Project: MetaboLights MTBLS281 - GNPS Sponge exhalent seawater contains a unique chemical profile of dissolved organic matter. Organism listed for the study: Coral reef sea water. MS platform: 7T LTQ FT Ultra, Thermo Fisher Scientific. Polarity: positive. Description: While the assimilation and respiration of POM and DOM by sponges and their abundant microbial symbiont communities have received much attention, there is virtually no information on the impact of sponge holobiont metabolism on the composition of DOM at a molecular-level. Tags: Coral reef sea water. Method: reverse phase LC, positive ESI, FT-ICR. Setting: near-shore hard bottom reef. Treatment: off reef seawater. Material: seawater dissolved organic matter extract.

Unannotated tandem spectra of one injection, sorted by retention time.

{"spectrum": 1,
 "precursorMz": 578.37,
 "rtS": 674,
 "peak_list": {"516.2198": 9, "524.2977": 7, "532.0203": 7, "533.1666": 8, "534.0831": 19, "542.2375": 19, "543.1475": 20, "560.1539": 100, "561.0925": 79, "568.8882": 12}}

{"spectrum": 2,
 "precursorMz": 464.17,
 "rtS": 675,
 "peak_list": {"416.9497": 25, "418.0630": 16, "419.1826": 12, "420.3557": 9, "427.1633": 14, "428.1087": 19, "445.2571": 53, "446.1532": 100, "447.1779": 27, "455.3616": 12}}

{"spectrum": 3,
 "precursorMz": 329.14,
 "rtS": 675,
 "peak_list": {"214.1399": 11, "215.1330": 78, "216.0964": 18, "265.0845": 11, "267.1233": 11, "283.1186": 15, "284.9560": 13, "293.1172": 22, "311.0728": 100, "312.1394": 10}}

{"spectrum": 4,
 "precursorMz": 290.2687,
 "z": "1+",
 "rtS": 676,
 "peak_list": {"96.9825": 6, "230.0423": 3, "244.1437": 10, "245.0795": 4, "246.2237": 7, "258.2183": 4, "262.0869": 6, "272.0659": 63, "273.0007": 10, "290.2651": 100}}

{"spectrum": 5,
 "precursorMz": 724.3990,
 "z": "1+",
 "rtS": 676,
 "peak_list": {"644.4680": 7, "661.0933": 8, "662.4637": 16, "680.3673": 17, "688.2083": 19, "696.4227": 8, "705.2820": 7, "706.1422": 100, "707.1952": 41, "715.8032": 7}}

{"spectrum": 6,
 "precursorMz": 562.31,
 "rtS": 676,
 "peak_list": {"329.2209": 29, "339.2667": 9, "500.2753": 8, "518.2702": 16, "519.2687": 10, "526.2767": 14, "527.0838": 10, "543.4207": 14, "544.3136": 100, "545.1996": 75}}

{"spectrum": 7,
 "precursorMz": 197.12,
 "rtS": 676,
 "peak_list": {"82.8929": 5, "135.0055": 19, "136.9693": 11, "140.9511": 7, "151.0253": 4, "152.0255": 3, "154.9783": 7, "161.0120": 5, "168.9400": 6, "179.0402": 100}}

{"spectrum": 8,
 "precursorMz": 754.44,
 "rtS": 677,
 "peak_list": {"455.1846": 7, "708.8134": 5, "710.0230": 9, "711.0595": 5, "717.9874": 15, "718.7166": 8, "719.3221": 6, "732.7735": 5, "736.1923": 60, "737.2133": 100}}

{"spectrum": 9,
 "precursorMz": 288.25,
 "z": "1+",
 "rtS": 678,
 "peak_list": {"85.9169": 3, "127.9465": 100, "128.9778": 21, "204.9981": 2, "228.1062": 3, "229.1217": 3, "242.1205": 2, "245.1078": 3, "270.0650": 11, "270.9995": 2}}

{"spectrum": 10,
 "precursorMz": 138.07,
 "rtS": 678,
 "peak_list": {"55.8968": 6, "69.0772": 4, "82.0484": 6, "83.0044": 4, "95.8899": 100, "96.9830": 31, "109.9860": 45, "111.0131": 7, "120.0369": 76, "121.1144": 14}}

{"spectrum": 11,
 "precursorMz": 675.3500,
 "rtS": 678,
 "peak_list": {"601.3354": 100, "602.4701": 12, "630.4194": 6, "631.1895": 14, "639.3179": 13, "640.1746": 7, "656.3655": 25, "657.1552": 87, "658.3362": 11, "665.7508": 5}}

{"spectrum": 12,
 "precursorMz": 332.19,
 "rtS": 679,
 "peak_list": {"142.0117": 8, "243.1657": 100, "261.1793": 6, "270.2269": 4, "279.0352": 6, "286.0588": 13, "288.0621": 5, "304.1347": 8, "314.0995": 51, "315.0061": 7}}

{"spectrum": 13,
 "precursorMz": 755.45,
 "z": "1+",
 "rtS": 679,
 "peak_list": {"627.3028": 5, "693.2181": 6, "711.1663": 13, "719.0851": 13, "720.1373": 13, "724.2599": 5, "737.1227": 100, "738.2050": 57, "746.0664": 4, "746.7933": 8}}

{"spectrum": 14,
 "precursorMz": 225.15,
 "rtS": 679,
 "peak_list": {"123.0845": 16, "125.0091": 5, "165.0363": 13, "179.0860": 13, "183.0756": 12, "189.1370": 12, "193.0385": 5, "197.2310": 12, "207.0573": 100, "208.0008": 10}}

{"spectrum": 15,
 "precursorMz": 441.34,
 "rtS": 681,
 "peak_list": {"314.1512": 10, "376.9717": 6, "395.0848": 8, "397.2832": 9, "398.2693": 7, "405.0976": 18, "406.0219": 8, "423.1037": 100, "424.0935": 45, "432.7185": 6}}

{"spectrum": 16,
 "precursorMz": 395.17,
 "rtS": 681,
 "peak_list": {"290.8644": 8, "318.8784": 9, "336.7874": 23, "349.0777": 15, "350.1234": 7, "351.1709": 8, "359.1057": 11, "376.3146": 23, "377.1176": 100, "378.0421": 14}}

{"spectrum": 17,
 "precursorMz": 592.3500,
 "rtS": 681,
 "peak_list": {"530.2034": 12, "546.1808": 6, "547.1882": 8, "548.1442": 8, "556.0995": 20, "556.9837": 9, "574.1505": 95, "575.1516": 100, "582.6899": 7, "583.3609": 8}}

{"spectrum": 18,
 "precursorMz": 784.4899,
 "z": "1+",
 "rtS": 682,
 "peak_list": {"547.2213": 3, "573.2588": 4, "723.3005": 5, "738.1357": 3, "740.0976": 5, "748.0716": 9, "749.2619": 3, "765.9308": 20, "766.4696": 23, "767.2485": 100}}

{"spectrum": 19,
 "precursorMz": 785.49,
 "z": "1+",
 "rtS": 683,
 "peak_list": {"705.3505": 7, "723.2364": 5, "724.1406": 5, "737.4616": 5, "741.1707": 18, "749.1390": 13, "766.8576": 42, "767.3867": 55, "768.2706": 100, "775.6964": 11}}

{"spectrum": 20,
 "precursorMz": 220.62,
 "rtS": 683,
 "peak_list": {"160.9724": 15, "174.0008": 13, "175.0899": 26, "178.0949": 15, "179.1182": 16, "192.0271": 23, "193.0983": 17, "202.0230": 95, "203.0241": 100, "204.0321": 16}}

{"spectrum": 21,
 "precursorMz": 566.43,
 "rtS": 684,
 "peak_list": {"322.2167": 11, "435.2611": 29, "453.3429": 4, "504.2785": 3, "522.1846": 6, "530.1407": 6, "531.0720": 5, "548.2895": 100, "549.1143": 25, "557.3354": 3}}

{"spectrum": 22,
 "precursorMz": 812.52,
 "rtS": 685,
 "peak_list": {"265.1444": 6, "353.1340": 6, "696.5646": 6, "748.9523": 13, "767.2831": 70, "768.3395": 33, "776.0884": 11, "782.7155": 7, "794.0836": 100, "795.2412": 13}}

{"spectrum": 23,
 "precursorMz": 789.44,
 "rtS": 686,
 "peak_list": {"727.3897": 15, "741.0131": 7, "745.2683": 18, "753.1254": 21, "761.4239": 6, "767.4334": 7, "770.5510": 9, "771.2611": 100, "772.2842": 7, "779.8688": 8}}

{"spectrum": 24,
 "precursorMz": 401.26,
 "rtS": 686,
 "peak_list": {"239.0532": 4, "342.2551": 4, "355.1866": 12, "355.9881": 4, "357.3604": 6, "365.1279": 6, "366.1815": 4, "383.0759": 82, "384.1202": 26, "392.7401": 100}}

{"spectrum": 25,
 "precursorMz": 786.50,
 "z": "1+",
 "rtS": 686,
 "peak_list": {"658.6233": 6, "725.3494": 5, "742.1722": 15, "743.3702": 6, "750.0933": 21, "751.0587": 7, "754.2444": 6, "768.1148": 100, "768.6586": 28, "769.2861": 58}}

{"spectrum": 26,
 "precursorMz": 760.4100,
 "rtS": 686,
 "peak_list": {"611.0909": 49, "629.1480": 100, "698.3706": 5, "716.3970": 12, "724.4030": 18, "725.1774": 4, "728.2001": 4, "732.8705": 5, "742.1730": 68, "743.1027": 14}}

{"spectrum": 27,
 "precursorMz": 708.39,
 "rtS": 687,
 "peak_list": {"592.2366": 7, "646.2649": 9, "654.0778": 7, "664.2316": 17, "672.0482": 27, "673.1260": 7, "676.3285": 9, "690.1417": 100, "691.1887": 27, "699.3667": 19}}

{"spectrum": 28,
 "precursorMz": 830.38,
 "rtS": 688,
 "peak_list": {"768.1096": 6, "776.1676": 5, "780.5657": 5, "784.5139": 5, "786.1828": 15, "789.0367": 5, "794.2190": 17, "799.1709": 5, "812.1497": 100, "812.6798": 12}}

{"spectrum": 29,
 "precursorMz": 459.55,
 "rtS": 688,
 "peak_list": {"397.1721": 7, "412.8392": 6, "413.4046": 7, "414.2238": 11, "415.1517": 15, "416.3086": 10, "423.1909": 13, "424.0953": 11, "441.1654": 100, "442.1646": 70}}

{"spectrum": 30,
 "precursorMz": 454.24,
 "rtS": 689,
 "peak_list": {"224.1237": 8, "392.2442": 5, "408.1451": 4, "409.1145": 5, "410.4126": 7, "418.1897": 11, "419.0524": 4, "435.2963": 10, "436.2521": 100, "437.0890": 15}}

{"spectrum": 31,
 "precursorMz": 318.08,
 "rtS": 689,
 "peak_list": {"151.9346": 12, "166.9638": 35, "179.0464": 9, "256.1653": 100, "257.2068": 30, "258.0912": 4, "272.1520": 6, "274.1566": 4, "300.0821": 36, "301.0782": 3}}

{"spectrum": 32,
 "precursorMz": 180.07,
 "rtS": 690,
 "peak_list": {"119.8938": 100, "122.0807": 1, "134.1028": 3, "135.9839": 1, "136.9962": 1, "138.0428": 15, "150.1203": 1, "152.0626": 7, "161.9382": 50, "163.1248": 4}}

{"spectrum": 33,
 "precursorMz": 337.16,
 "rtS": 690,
 "peak_list": {"273.0389": 4, "277.0261": 6, "291.1125": 11, "292.1741": 5, "293.1390": 5, "301.1725": 11, "305.1393": 5, "309.1359": 5, "319.1010": 100, "320.0998": 11}}

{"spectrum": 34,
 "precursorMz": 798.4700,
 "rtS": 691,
 "peak_list": {"679.4062": 9, "736.3687": 11, "744.5919": 6, "752.1539": 16, "754.3096": 18, "762.0399": 15, "763.4244": 9, "780.1686": 100, "781.2427": 76, "789.7825": 9}}

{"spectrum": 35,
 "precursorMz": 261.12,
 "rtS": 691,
 "peak_list": {"215.1830": 2, "216.1571": 2, "217.0675": 2, "218.1414": 2, "219.0465": 12, "225.1945": 2, "229.0554": 100, "233.2167": 2, "243.0044": 16, "244.1483": 2}}

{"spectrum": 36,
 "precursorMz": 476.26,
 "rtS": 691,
 "peak_list": {"274.1244": 19, "292.1592": 28, "336.2008": 74, "337.1047": 16, "430.1785": 23, "432.1351": 22, "440.2356": 16, "457.3294": 30, "458.2460": 100, "459.1396": 31}}

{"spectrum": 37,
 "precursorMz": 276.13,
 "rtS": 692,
 "peak_list": {"230.0915": 10, "230.9416": 8, "232.0932": 10, "233.0390": 7, "233.9980": 12, "240.0014": 7, "248.2634": 8, "257.1507": 6, "258.1118": 100, "258.9915": 14}}

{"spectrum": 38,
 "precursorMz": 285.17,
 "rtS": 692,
 "peak_list": {"150.9386": 4, "161.1624": 5, "195.0963": 10, "207.1004": 14, "224.9618": 7, "238.9932": 7, "241.0439": 9, "253.1487": 4, "267.1223": 100, "268.1376": 4}}

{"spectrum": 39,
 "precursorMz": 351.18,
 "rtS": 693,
 "peak_list": {"287.1115": 7, "289.1039": 5, "291.1311": 6, "292.7848": 7, "305.0306": 8, "315.1150": 21, "323.1915": 5, "332.2202": 14, "333.1238": 100, "334.1720": 13}}

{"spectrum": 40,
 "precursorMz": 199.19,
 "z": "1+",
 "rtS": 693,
 "peak_list": {"135.0650": 7, "138.8921": 13, "149.1495": 7, "152.8903": 14, "157.0540": 12, "157.8808": 18, "163.1410": 16, "171.0943": 25, "181.0361": 100, "184.1400": 13}}

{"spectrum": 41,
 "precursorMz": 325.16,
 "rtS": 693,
 "peak_list": {"263.0838": 8, "265.2365": 6, "268.1760": 29, "269.1453": 48, "279.1201": 16, "281.1235": 6, "289.0760": 13, "297.0477": 10, "307.0623": 100, "307.9550": 12}}

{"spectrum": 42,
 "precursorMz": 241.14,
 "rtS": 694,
 "peak_list": {"167.0415": 2, "181.1980": 5, "195.0450": 9, "196.1597": 3, "197.0999": 4, "199.0946": 4, "205.1201": 3, "213.1631": 10, "223.0472": 100, "224.0392": 6}}

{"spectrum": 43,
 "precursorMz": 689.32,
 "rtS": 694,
 "peak_list": {"544.3195": 15, "627.5246": 9, "645.2004": 33, "652.2102": 10, "653.2256": 17, "666.6905": 9, "670.3342": 19, "671.1765": 100, "672.0782": 14, "679.6984": 10}}

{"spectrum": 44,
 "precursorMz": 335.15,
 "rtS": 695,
 "peak_list": {"271.2277": 5, "273.1615": 6, "289.0770": 16, "291.0895": 8, "293.1767": 4, "299.1546": 16, "303.0939": 5, "316.2815": 13, "317.1409": 100, "318.0463": 9}}

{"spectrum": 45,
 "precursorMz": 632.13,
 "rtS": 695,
 "peak_list": {"572.2311": 10, "587.3140": 13, "588.2293": 16, "596.2592": 15, "597.2145": 7, "599.2570": 7, "613.2453": 62, "614.1769": 100, "615.2568": 13, "622.2900": 8}}

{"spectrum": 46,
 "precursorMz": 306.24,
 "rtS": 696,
 "peak_list": {"112.0377": 2, "166.0881": 5, "180.1092": 100, "260.2592": 4, "261.1244": 3, "262.2207": 4, "270.1921": 3, "288.1557": 30, "289.0089": 7, "306.2389": 22}}

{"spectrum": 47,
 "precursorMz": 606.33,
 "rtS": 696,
 "peak_list": {"526.2428": 8, "544.1790": 9, "546.1221": 8, "562.1918": 16, "570.2009": 17, "571.1489": 16, "587.3013": 12, "588.1735": 100, "589.1203": 63, "597.1196": 12}}

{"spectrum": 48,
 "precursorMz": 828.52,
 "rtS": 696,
 "peak_list": {"353.1135": 3, "441.1372": 5, "571.3596": 3, "679.0452": 3, "748.2249": 3, "767.2287": 4, "791.9941": 3, "797.5169": 3, "810.0493": 24, "811.1317": 100}}

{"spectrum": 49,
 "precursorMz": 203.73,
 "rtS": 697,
 "peak_list": {"126.0262": 35, "143.1556": 10, "159.9718": 18, "161.0067": 25, "162.0138": 22, "167.8654": 14, "174.9859": 27, "176.0805": 22, "185.0501": 39, "185.9645": 100}}

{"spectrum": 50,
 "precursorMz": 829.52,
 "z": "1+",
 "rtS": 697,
 "peak_list": {"485.1518": 5, "724.2752": 4, "767.0560": 9, "768.3251": 4, "785.6540": 10, "793.2878": 11, "795.1052": 4, "798.2995": 6, "811.1475": 86, "812.1010": 100}}

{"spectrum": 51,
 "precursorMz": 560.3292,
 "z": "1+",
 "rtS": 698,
 "peak_list": {"349.2667": 9, "415.2659": 11, "481.1904": 8, "516.1768": 17, "517.2369": 10, "524.1988": 22, "525.1002": 79, "542.0779": 97, "543.0798": 100, "550.8495": 12}}

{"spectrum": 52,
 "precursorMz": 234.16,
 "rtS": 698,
 "peak_list": {"138.1306": 8, "165.0214": 11, "165.9875": 43, "177.9853": 9, "188.0233": 10, "190.1081": 10, "192.0439": 17, "206.1842": 25, "216.0314": 100, "217.0453": 8}}

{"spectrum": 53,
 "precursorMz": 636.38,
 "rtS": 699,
 "peak_list": {"503.3506": 5, "561.2370": 6, "582.1196": 6, "590.1064": 4, "592.2213": 12, "600.1831": 13, "601.0923": 9, "617.6663": 4, "618.1911": 74, "619.1735": 100}}

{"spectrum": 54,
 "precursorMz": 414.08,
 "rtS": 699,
 "peak_list": {"145.9636": 16, "193.1019": 15, "268.1000": 27, "351.1616": 8, "368.1246": 10, "370.1347": 10, "378.0602": 9, "395.1760": 34, "396.0479": 100, "397.0384": 20}}

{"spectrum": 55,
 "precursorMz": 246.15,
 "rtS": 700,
 "peak_list": {"169.0714": 54, "170.1088": 12, "185.9855": 4, "200.0341": 5, "204.1233": 10, "214.0641": 3, "214.9947": 3, "218.0617": 9, "228.0153": 100, "229.0291": 20}}

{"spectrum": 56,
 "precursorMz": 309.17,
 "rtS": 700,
 "peak_list": {"180.9819": 8, "248.1507": 6, "249.0789": 8, "263.0682": 16, "263.9548": 6, "273.0294": 14, "281.1052": 8, "290.3044": 20, "291.1228": 100, "292.1816": 11}}

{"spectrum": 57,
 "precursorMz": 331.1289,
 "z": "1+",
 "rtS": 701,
 "peak_list": {"161.9512": 4, "170.0435": 3, "257.0478": 6, "267.0164": 3, "271.0597": 7, "275.1266": 14, "285.1123": 20, "295.1754": 5, "303.1068": 22, "313.0774": 100}}

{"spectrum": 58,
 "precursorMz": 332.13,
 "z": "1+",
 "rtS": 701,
 "peak_list": {"272.1311": 7, "276.0871": 7, "285.1243": 9, "286.0782": 13, "288.1371": 11, "296.1474": 7, "304.0888": 17, "313.1252": 32, "314.1602": 100, "315.1406": 7}}

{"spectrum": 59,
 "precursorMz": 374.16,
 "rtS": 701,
 "peak_list": {"233.0397": 20, "328.1707": 10, "329.1297": 7, "330.1735": 5, "338.1506": 19, "339.0970": 19, "355.2274": 22, "356.1428": 100, "357.0814": 12, "374.1608": 6}}

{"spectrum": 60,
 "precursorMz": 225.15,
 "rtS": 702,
 "peak_list": {"108.9195": 13, "149.0042": 7, "165.0154": 16, "166.9558": 40, "179.1032": 8, "181.1277": 7, "183.1090": 7, "189.1365": 9, "197.0933": 10, "207.0590": 100}}

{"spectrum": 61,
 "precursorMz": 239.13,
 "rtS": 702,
 "peak_list": {"136.9993": 7, "175.0212": 6, "179.1503": 5, "182.9180": 6, "193.0463": 19, "195.0636": 6, "196.9643": 9, "202.9295": 8, "211.1094": 8, "221.0148": 100}}

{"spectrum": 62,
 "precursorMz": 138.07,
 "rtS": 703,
 "peak_list": {"68.9111": 12, "79.0081": 6, "81.0235": 3, "94.9742": 3, "95.8611": 100, "109.9917": 35, "119.9379": 35, "121.0802": 8}}

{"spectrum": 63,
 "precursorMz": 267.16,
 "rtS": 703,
 "peak_list": {"206.9877": 8, "209.1064": 10, "211.0037": 8, "221.1098": 11, "223.1015": 5, "225.0900": 9, "231.0128": 15, "239.0336": 7, "249.0438": 100, "250.0451": 12}}

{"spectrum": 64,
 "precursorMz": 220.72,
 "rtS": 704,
 "peak_list": {"173.9822": 12, "174.9679": 17, "177.0127": 12, "178.0401": 17, "179.1128": 17, "191.9777": 12, "192.9899": 16, "202.0837": 70, "203.0276": 100, "203.9855": 9}}

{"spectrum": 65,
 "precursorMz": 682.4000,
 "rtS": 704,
 "peak_list": {"620.3562": 8, "638.2367": 24, "639.1599": 10, "645.7412": 10, "646.4512": 21, "647.2444": 17, "663.4872": 16, "664.2775": 100, "665.4088": 22, "672.6324": 11}}

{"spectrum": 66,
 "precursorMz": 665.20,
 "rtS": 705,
 "peak_list": {"537.2169": 8, "604.1381": 8, "611.1114": 11, "619.1599": 14, "620.6760": 11, "621.4003": 14, "629.2392": 15, "646.3534": 41, "647.1996": 100, "648.1997": 20}}

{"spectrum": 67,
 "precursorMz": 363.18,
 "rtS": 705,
 "peak_list": {"299.0777": 6, "301.1723": 6, "303.1852": 6, "317.0919": 15, "318.0701": 7, "319.0196": 8, "327.0983": 15, "344.2112": 25, "345.0980": 100, "346.2176": 15}}

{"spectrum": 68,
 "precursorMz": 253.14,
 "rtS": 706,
 "peak_list": {"191.1093": 4, "193.1355": 6, "197.0599": 6, "207.0475": 12, "208.9294": 4, "217.0581": 12, "221.1529": 3, "225.1086": 6, "235.0521": 100, "236.1234": 4}}

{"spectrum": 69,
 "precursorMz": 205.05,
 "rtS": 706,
 "peak_list": {"127.0573": 12, "144.9993": 24, "146.9881": 13, "159.2030": 25, "161.0533": 34, "162.9992": 26, "169.0778": 14, "177.0374": 23, "187.0466": 100, "188.0770": 13}}

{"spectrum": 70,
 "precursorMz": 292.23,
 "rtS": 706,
 "peak_list": {"192.2369": 3, "206.0311": 4, "232.1015": 4, "234.2531": 3, "246.1829": 11, "247.1541": 5, "248.2294": 6, "264.2339": 6, "274.1098": 100, "275.0308": 12}}

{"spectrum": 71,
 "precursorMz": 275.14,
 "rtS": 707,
 "peak_list": {"135.9310": 48, "137.9102": 12, "151.9667": 17, "215.0003": 9, "229.0414": 14, "230.0604": 9, "242.0613": 9, "247.0900": 27, "257.0453": 100, "258.1403": 46}}

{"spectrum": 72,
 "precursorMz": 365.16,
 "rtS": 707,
 "peak_list": {"140.0855": 26, "178.9936": 11, "207.0908": 11, "319.0703": 13, "320.2284": 12, "321.1497": 9, "329.0723": 23, "346.2927": 38, "347.0805": 100, "348.0159": 16}}

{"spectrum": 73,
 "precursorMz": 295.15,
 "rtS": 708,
 "peak_list": {"230.9770": 6, "235.1269": 5, "248.9712": 18, "250.1159": 4, "251.1838": 4, "253.1198": 4, "259.0011": 10, "267.1130": 4, "276.2557": 8, "277.0281": 100}}

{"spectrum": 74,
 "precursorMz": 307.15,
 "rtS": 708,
 "peak_list": {"180.1451": 43, "242.9671": 8, "246.9824": 6, "261.1282": 15, "262.1247": 7, "271.1301": 13, "279.2505": 9, "288.2695": 15, "289.0805": 100, "290.1488": 7}}

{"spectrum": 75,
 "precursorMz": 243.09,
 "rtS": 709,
 "peak_list": {"172.0423": 100, "197.0527": 5, "198.0858": 81, "199.0596": 4, "200.0642": 73, "201.2166": 3, "215.0195": 6, "216.0309": 12, "224.9801": 21, "226.0010": 39}}

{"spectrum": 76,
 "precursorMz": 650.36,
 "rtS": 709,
 "peak_list": {"278.9080": 6, "323.1454": 8, "562.1226": 6, "596.0835": 6, "605.1937": 6, "606.2493": 20, "614.2115": 24, "615.2363": 6, "632.1555": 100, "633.1531": 68}}

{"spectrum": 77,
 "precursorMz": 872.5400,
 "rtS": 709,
 "peak_list": {"485.1855": 8, "766.4009": 7, "810.3336": 14, "818.5274": 10, "828.2278": 37, "829.0723": 7, "836.0259": 16, "853.5195": 19, "854.2596": 100, "855.2584": 99}}

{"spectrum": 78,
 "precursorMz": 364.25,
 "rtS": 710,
 "peak_list": {"139.9942": 18, "179.1305": 9, "206.9301": 7, "318.1975": 9, "319.1283": 10, "320.2355": 18, "328.2506": 13, "329.0473": 6, "346.1371": 100, "347.0695": 30}}

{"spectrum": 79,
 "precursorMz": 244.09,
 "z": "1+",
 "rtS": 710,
 "peak_list": {"172.0253": 63, "173.0869": 100, "198.0781": 52, "199.0679": 80, "200.0527": 39, "201.0580": 94, "216.0055": 18, "217.0548": 20, "226.0407": 47, "226.9711": 62}}

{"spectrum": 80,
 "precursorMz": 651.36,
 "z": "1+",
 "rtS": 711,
 "peak_list": {"570.2037": 4, "589.1102": 6, "605.0662": 9, "607.2878": 12, "614.8752": 9, "615.4075": 8, "623.0861": 5, "633.1245": 100, "634.2083": 30, "641.9589": 7}}

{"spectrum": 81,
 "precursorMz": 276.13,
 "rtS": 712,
 "peak_list": {"216.1111": 4, "220.2183": 5, "230.1062": 17, "231.0332": 5, "232.0560": 9, "233.1266": 5, "240.1630": 6, "248.2473": 14, "258.0998": 100, "259.0139": 10}}

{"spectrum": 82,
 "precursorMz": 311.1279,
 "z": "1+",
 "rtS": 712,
 "peak_list": {"247.0406": 4, "251.2527": 5, "265.0564": 22, "266.0002": 3, "267.1456": 7, "274.9302": 7, "283.2263": 7, "293.0506": 100, "293.7726": 3, "294.2922": 3}}

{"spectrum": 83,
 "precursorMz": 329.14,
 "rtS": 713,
 "peak_list": {"267.1804": 3, "269.0804": 4, "283.1131": 15, "284.0465": 4, "285.1165": 6, "293.0886": 10, "296.9722": 5, "301.0187": 7, "311.0843": 100, "312.0348": 13}}

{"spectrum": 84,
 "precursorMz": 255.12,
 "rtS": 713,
 "peak_list": {"191.0448": 6, "195.0887": 9, "209.0935": 13, "213.0333": 8, "218.0723": 6, "219.0536": 8, "227.1219": 16, "236.1818": 11, "237.0412": 100, "238.0416": 10}}

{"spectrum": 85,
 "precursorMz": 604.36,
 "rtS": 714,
 "peak_list": {"261.2282": 10, "393.2862": 9, "459.2589": 11, "525.1346": 10, "560.3611": 20, "568.0089": 14, "569.1742": 76, "586.1799": 100, "587.1694": 68, "594.7974": 9}}

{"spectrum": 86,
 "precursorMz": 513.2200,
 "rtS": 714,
 "peak_list": {"361.2299": 10, "379.1921": 34, "380.2065": 10, "467.1351": 9, "469.2428": 7, "477.1215": 19, "494.3948": 10, "495.2210": 100, "496.2664": 23, "504.6626": 6}}

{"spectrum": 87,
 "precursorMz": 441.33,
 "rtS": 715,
 "peak_list": {"377.2545": 6, "379.1212": 6, "380.2794": 6, "381.2769": 5, "395.0969": 10, "397.3507": 8, "405.0270": 22, "406.1363": 8, "423.1848": 100, "424.0664": 37}}

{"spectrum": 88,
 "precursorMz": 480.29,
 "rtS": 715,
 "peak_list": {"394.4361": 6, "418.2482": 8, "419.3325": 7, "436.2884": 100, "437.2235": 23, "444.0971": 10, "445.0858": 8, "461.2812": 14, "462.2362": 65, "463.2013": 27}}

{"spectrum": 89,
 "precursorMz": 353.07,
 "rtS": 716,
 "peak_list": {"129.0212": 7, "164.1046": 13, "207.0794": 9, "224.9903": 12, "307.1594": 16, "308.1142": 7, "317.1528": 13, "334.1699": 35, "335.1093": 100, "336.1019": 12}}

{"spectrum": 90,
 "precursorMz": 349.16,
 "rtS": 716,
 "peak_list": {"285.1082": 7, "287.1364": 4, "289.1778": 5, "303.0833": 11, "305.0878": 7, "313.0521": 15, "317.1795": 6, "330.2955": 14, "331.1056": 100, "332.0616": 11}}

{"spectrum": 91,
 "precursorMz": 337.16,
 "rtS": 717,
 "peak_list": {"259.0346": 4, "273.0237": 4, "275.0903": 6, "291.1148": 14, "292.1689": 5, "301.0852": 14, "309.2747": 5, "318.2560": 6, "319.0297": 100, "320.0904": 8}}

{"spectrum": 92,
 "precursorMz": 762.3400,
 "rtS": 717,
 "peak_list": {"653.7762": 7, "690.3905": 7, "700.2347": 8, "714.0067": 12, "718.2527": 16, "726.1106": 21, "726.9943": 13, "744.0785": 100, "744.9816": 14, "753.0010": 21}}

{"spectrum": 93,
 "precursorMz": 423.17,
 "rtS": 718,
 "peak_list": {"216.1267": 13, "281.2028": 7, "359.1724": 9, "377.1419": 10, "378.1507": 9, "387.0462": 22, "404.1984": 28, "405.1403": 100, "406.1061": 14, "414.7240": 12}}

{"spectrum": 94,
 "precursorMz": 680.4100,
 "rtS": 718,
 "peak_list": {"600.3799": 15, "626.5819": 10, "634.1946": 10, "636.2106": 20, "644.1953": 18, "648.1299": 11, "662.0330": 100, "662.5602": 45, "663.2001": 54, "670.8375": 15}}

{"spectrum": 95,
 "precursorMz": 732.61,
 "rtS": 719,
 "peak_list": {"652.3177": 6, "670.3577": 7, "672.1613": 5, "688.2207": 21, "689.2941": 5, "696.2150": 18, "697.2247": 10, "710.1410": 5, "714.1442": 100, "715.0324": 39}}

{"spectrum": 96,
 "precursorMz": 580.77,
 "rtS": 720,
 "peak_list": {"518.2728": 13, "527.1620": 8, "534.2262": 7, "535.1404": 10, "536.2357": 21, "537.2264": 9, "544.1776": 13, "545.1364": 27, "562.2049": 100, "563.1300": 85}}

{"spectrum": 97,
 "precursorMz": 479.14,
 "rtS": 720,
 "peak_list": {"222.1550": 12, "272.1334": 13, "273.0521": 13, "351.2698": 43, "400.0884": 15, "418.1051": 31, "443.0633": 25, "460.2415": 53, "461.1006": 100, "462.1689": 14}}

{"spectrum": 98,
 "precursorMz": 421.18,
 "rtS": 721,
 "peak_list": {"216.2401": 8, "359.1986": 8, "375.1937": 12, "376.2751": 10, "377.1384": 12, "385.1226": 16, "386.0662": 7, "402.2273": 22, "403.1768": 100, "404.1514": 19}}

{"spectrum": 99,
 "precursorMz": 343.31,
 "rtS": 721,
 "peak_list": {"154.0592": 33, "197.1311": 34, "225.1202": 18, "255.1642": 30, "256.1754": 19, "281.1900": 100, "297.0784": 12, "298.1227": 11, "325.0429": 94, "326.0119": 26}}

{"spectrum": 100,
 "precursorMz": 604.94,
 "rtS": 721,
 "peak_list": {"543.0000": 8, "551.0582": 7, "559.1486": 8, "560.3452": 11, "561.2075": 14, "568.2211": 21, "569.1784": 18, "583.1664": 6, "586.1694": 94, "587.1928": 100}}

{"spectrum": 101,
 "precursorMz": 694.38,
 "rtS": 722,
 "peak_list": {"323.0794": 5, "566.3895": 9, "613.9788": 5, "648.2967": 4, "650.2642": 14, "658.1103": 19, "659.0557": 6, "676.1353": 100, "677.0704": 33, "685.6699": 5}}

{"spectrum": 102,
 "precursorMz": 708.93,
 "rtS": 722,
 "peak_list": {"646.3578": 9, "647.3103": 7, "663.2391": 7, "664.3024": 13, "665.1727": 15, "672.2949": 18, "673.1882": 14, "690.1179": 98, "691.1790": 100, "699.7430": 10}}

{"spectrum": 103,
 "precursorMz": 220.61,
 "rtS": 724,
 "peak_list": {"173.9621": 18, "175.0746": 26, "177.0300": 14, "178.0460": 12, "179.0171": 19, "189.0050": 10, "192.0466": 14, "192.9874": 19, "201.9657": 92, "203.0536": 100}}

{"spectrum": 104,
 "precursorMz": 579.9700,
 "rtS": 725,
 "peak_list": {"452.1980": 11, "533.1292": 10, "534.3068": 7, "535.4398": 8, "536.3261": 8, "543.1233": 20, "544.1080": 21, "561.1731": 100, "562.1805": 85, "563.0286": 16}}

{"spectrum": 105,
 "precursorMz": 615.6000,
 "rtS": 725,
 "peak_list": {"554.2603": 8, "554.8943": 9, "570.1752": 7, "571.2872": 16, "572.2686": 17, "579.2021": 27, "580.1183": 13, "597.1485": 100, "597.7487": 15, "598.2555": 51}}

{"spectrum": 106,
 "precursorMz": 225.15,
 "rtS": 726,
 "peak_list": {"161.0005": 4, "165.0524": 6, "178.9828": 14, "180.9824": 3, "182.9333": 7, "189.0529": 5, "197.1169": 7, "206.1909": 7, "206.9919": 100, "208.0265": 5}}

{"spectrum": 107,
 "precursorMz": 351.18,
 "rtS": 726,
 "peak_list": {"287.1160": 3, "291.2240": 3, "305.1075": 12, "306.0441": 3, "307.1011": 5, "308.1172": 3, "315.1062": 10, "332.2449": 10, "333.1758": 100, "334.1269": 7}}

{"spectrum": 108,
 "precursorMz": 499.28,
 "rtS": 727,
 "peak_list": {"391.3893": 7, "409.1931": 8, "437.1790": 4, "453.1714": 10, "455.2783": 58, "456.4136": 17, "463.1682": 21, "471.2357": 5, "481.1886": 100, "482.1569": 28}}

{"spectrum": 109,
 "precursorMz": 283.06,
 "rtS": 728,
 "peak_list": {"209.0344": 4, "221.0053": 28, "237.0339": 100, "237.9756": 7, "239.1015": 11, "247.0849": 6, "255.1048": 12, "264.1795": 9, "265.0991": 100, "265.9058": 4}}

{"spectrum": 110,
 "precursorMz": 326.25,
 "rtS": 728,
 "peak_list": {"266.2484": 7, "270.0497": 7, "280.1364": 12, "281.0815": 13, "282.1219": 11, "290.1610": 14, "290.9613": 9, "298.0268": 9, "308.1109": 100, "309.0552": 58}}

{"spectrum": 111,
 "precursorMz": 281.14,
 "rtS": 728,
 "peak_list": {"217.1282": 6, "219.1261": 6, "221.1408": 13, "235.2610": 27, "237.0893": 7, "245.1297": 16, "253.1554": 13, "262.1321": 7, "263.0649": 100, "264.0209": 17}}

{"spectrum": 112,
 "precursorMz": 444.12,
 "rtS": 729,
 "peak_list": {"256.1307": 17, "298.2908": 18, "316.2490": 67, "365.9807": 13, "384.0852": 10, "400.1637": 29, "408.2287": 12, "425.2238": 33, "426.1387": 100, "427.1874": 26}}

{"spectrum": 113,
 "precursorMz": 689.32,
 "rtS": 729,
 "peak_list": {"607.2490": 9, "643.1301": 7, "644.4431": 7, "645.2416": 22, "652.4546": 8, "653.1458": 27, "670.2953": 44, "671.1167": 100, "672.2159": 19, "679.7034": 9}}

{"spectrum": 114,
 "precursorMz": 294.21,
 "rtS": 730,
 "peak_list": {"106.9897": 5, "161.0907": 12, "238.1594": 6, "248.1165": 34, "249.0134": 7, "250.0929": 5, "251.1588": 4, "257.9223": 6, "276.0674": 100, "277.0788": 9}}

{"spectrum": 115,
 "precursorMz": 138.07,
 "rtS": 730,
 "peak_list": {"55.9485": 6, "79.0886": 3, "80.9636": 6, "91.9272": 4, "95.8717": 100, "110.0938": 28, "110.9961": 7, "120.0519": 29, "121.0439": 23, "125.9175": 9}}

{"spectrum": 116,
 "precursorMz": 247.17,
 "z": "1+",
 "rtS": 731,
 "peak_list": {"124.0667": 1, "186.1008": 58, "187.1197": 100, "200.1132": 1, "201.1207": 7, "203.1732": 2, "205.0711": 3, "219.0701": 5, "229.0811": 20, "230.1785": 1}}

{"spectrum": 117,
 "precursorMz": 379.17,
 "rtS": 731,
 "peak_list": {"253.0722": 4, "317.0446": 6, "319.0797": 9, "333.0786": 13, "335.2581": 7, "343.0264": 19, "351.1515": 4, "360.2698": 21, "361.0749": 100, "362.0605": 11}}

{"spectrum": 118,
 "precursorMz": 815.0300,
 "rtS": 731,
 "peak_list": {"752.6135": 10, "753.2703": 11, "761.3423": 21, "770.3777": 16, "778.2496": 11, "783.9749": 11, "788.1945": 11, "796.0320": 73, "796.8533": 100, "802.3548": 21}}
